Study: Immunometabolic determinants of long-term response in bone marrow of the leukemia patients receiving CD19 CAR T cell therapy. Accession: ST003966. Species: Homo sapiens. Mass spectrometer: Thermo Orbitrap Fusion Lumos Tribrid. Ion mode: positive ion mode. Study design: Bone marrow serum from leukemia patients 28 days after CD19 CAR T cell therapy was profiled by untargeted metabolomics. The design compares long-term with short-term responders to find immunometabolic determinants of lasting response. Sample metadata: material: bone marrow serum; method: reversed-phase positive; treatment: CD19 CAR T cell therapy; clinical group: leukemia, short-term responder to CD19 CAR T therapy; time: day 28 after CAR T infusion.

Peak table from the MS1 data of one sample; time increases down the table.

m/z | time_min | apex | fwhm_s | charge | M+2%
251.185 | 7.10 | 1.0e6 | 5 | 1 | -
1396.562 | 7.11 | 4.0e6 | 2 | 1 | 30
717.760 | 7.11 | 3.9e6 | 2 | 2 | -
709.776 | 7.11 | 3.8e6 | 2 | 2 | -
725.242 | 7.11 | 2.5e6 | 3 | 2 | -
273.167 | 7.11 | 1.7e6 | 6 | 1 | -
729.750 | 7.11 | 1.4e6 | 2 | 2 | -
720.743 | 7.11 | 8.5e5 | 2 | 2 | -
1413.589 | 7.11 | 7.6e5 | 3 | 1 | -
720.770 | 7.11 | 7.0e5 | 3 | 2 | -
113.964 | 7.12 | 2.1e6 | 10 | - | -
126.091 | 7.12 | 1.4e6 | 17 | - | -
145.035 | 7.12 | 9.7e5 | 32 | - | -
125.986 | 7.13 | 1.4e6 | 16 | - | -
430.301 | 7.13 | 1.0e6 | 5 | 1 | -
167.107 | 7.13 | 7.4e5 | 5 | - | -
271.115 | 7.13 | 6.8e5 | 4 | - | -
294.191 | 7.13 | 6.4e5 | 3 | - | -
227.076 | 7.15 | 4.0e6 | 3 | - | -
645.564 | 7.15 | 3.0e6 | 2 | - | -
645.313 | 7.15 | 1.9e6 | 2 | 2 | -
301.118 | 7.15 | 1.2e6 | 5 | - | -
646.065 | 7.15 | 1.1e6 | 2 | - | -
860.081 | 7.15 | 8.7e5 | 2 | 3 | -
228.232 | 7.15 | 7.8e5 | 4 | - | -
346.067 | 7.15 | 6.6e5 | 2 | - | -
218.212 | 7.16 | 1.2e6 | 3 | - | -
329.157 | 7.17 | 7.1e5 | 5 | - | -
530.149 | 7.17 | 1.3e6 | 3 | - | -
113.964 | 7.18 | 2.0e6 | 5 | - | -
302.103 | 7.18 | 8.1e5 | 5 | - | -
126.136 | 7.19 | 1.0e6 | 29 | - | -
474.327 | 7.20 | 7.0e5 | 6 | 1 | -
638.725 | 7.22 | 4.8e6 | 2 | 2 | -
650.715 | 7.22 | 3.1e6 | 2 | 2 | -
646.208 | 7.22 | 2.4e6 | 3 | 2 | -
630.738 | 7.22 | 1.5e6 | 2 | 2 | -
1260.475 | 7.22 | 1.5e6 | 2 | 1 | -
1255.520 | 7.22 | 1.4e6 | 2 | - | -
631.734 | 7.22 | 1.2e6 | 2 | - | -
